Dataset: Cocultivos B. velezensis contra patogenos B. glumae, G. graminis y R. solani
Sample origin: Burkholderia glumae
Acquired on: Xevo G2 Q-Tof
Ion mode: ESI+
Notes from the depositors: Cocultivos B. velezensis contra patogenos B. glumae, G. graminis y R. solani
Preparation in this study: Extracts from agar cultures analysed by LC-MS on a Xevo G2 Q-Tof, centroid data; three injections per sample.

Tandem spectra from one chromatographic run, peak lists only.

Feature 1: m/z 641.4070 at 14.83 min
strong (>30%): 427.2265 439.2270 473.2146 475.2127
medium (5-30%): 224.0558 428.2284 429.2256 440.2305 441.2252 474.2180 476.2117
weak (<5%): 170.0149 210.0379 211.0486 223.0484 225.0611 226.0543 265.0925 278.1022 279.1088 332.1491 334.1555 385.1721 412.2065 430.2275 442.2269

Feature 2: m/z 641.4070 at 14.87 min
strong (>30%): 427.2263 439.2262 473.2149 475.2115
medium (5-30%): 224.0552 278.1014 332.1485 412.2190 428.2291 429.2256 440.2284 441.2249 442.2263 474.2190 476.2165
weak (<5%): 210.0389 211.0510 223.0467 225.0596 265.0962 280.1181 430.2308

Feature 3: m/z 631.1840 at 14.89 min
strong (>30%): 631.1855
weak (<5%): 208.0381 209.0403 269.0063 270.2084 284.0635 476.2207 584.4752

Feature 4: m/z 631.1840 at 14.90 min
strong (>30%): 631.1848
weak (<5%): 138.0684 207.0341 264.2782

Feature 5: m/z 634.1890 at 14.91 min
strong (>30%): 634.1841
medium (5-30%): 323.1861
weak (<5%): 163.1505 163.1610 172.0741 198.0555 228.2730 252.1639 287.1273 295.1984 349.1946 353.2723 365.2391 407.2796 470.7428 471.3018 615.4064

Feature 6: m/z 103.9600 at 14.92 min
strong (>30%): 77.0397 80.0577 92.0510 93.0627
medium (5-30%): 66.0516 78.0356

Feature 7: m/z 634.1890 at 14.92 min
strong (>30%): 634.1869
weak (<5%): 81.0752 82.0669 93.0688 198.0590 200.0658 225.9915 282.2619 310.1371 321.1640 323.1955 468.0816 469.3010 472.3278 485.2576 540.3668 550.3130 573.3223 594.3433 599.4139 632.1931

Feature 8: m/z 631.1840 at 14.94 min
strong (>30%): 631.1850
weak (<5%): 270.9847 283.0549 343.0247 359.0706

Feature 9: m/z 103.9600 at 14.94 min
strong (>30%): 65.0433 78.0315 92.0545 93.0603
medium (5-30%): 77.0409 80.0509

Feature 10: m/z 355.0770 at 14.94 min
strong (>30%): 73.0517 250.9769 252.9699 267.0065
medium (5-30%): 72.0872 75.0303 79.0584 88.0251 153.0587 178.9696 181.1568 208.0398 222.9453 243.1705 251.9635 251.9767 252.9526 254.7354 267.9951 268.9794 269.0071 269.9957 270.9803 286.0173
weak (<5%): 113.0817 129.0736 236.0921 302.2193

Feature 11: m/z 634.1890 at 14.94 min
strong (>30%): 634.1802
medium (5-30%): 323.1843 400.2524 485.2607 496.7842 552.2833
weak (<5%): 95.0918 138.0776 147.0636 150.0721 151.0514 171.0198 173.1217 200.0700 202.0701 208.9924 228.9745 267.2151 271.9806 272.6956 283.2905 295.1941 321.1693 322.1719 449.6697 544.5517 599.4239 601.4551

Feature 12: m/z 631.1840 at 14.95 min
strong (>30%): 631.1840
weak (<5%): 208.0425 252.9852 257.9214 270.0611 281.0569 283.0593 317.2104 323.1883 353.2438 611.8888
